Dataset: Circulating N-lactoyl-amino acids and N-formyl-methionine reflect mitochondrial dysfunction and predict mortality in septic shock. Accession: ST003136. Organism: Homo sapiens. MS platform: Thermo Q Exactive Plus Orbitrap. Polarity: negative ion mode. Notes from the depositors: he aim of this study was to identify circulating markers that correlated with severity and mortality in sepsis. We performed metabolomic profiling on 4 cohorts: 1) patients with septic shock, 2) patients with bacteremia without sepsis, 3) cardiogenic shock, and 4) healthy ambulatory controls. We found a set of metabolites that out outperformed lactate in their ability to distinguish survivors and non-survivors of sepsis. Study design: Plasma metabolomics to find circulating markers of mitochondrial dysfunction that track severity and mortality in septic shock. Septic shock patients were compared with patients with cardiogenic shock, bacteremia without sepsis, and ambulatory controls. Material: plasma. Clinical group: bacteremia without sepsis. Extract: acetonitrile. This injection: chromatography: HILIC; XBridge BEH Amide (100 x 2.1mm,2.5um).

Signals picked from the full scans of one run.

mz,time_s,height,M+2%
169.018,107,4.0e4,-
523.315,107,3.5e4,-
263.023,107,3.3e4,-
115.921,107,3.3e4,-
92.975,107,2.7e4,-
129.106,109,1.4e5,-
125.900,109,1.3e5,-
132.900,109,6.6e4,-
169.048,109,5.5e4,-
227.033,109,4.7e4,-
117.030,110,6.6e5,-
394.056,110,1.0e5,-
169.834,110,6.4e4,-
167.837,110,5.0e4,-
257.070,110,4.0e4,-
861.550,110,3.5e4,-
150.002,110,2.4e4,-
452.279,111,6.8e5,-
156.991,111,3.0e5,-
526.315,111,2.2e5,-
172.088,111,9.1e4,-
331.061,111,8.2e4,-
149.061,111,6.0e4,-
113.097,111,5.9e4,-
474.263,111,5.0e4,-
123.057,111,4.3e4,-
243.992,111,4.0e4,-
101.981,111,4.0e4,-
390.274,111,3.2e4,-
171.832,111,2.6e4,-
171.103,112,1.7e5,-
164.035,112,1.7e5,-
115.035,112,7.7e4,-
134.007,112,7.5e4,-
538.352,112,5.7e4,-
268.998,112,3.8e4,-
212.038,112,2.4e4,-
285.115,112,2.3e4,-
211.084,113,1.8e5,-
243.056,113,1.6e5,-
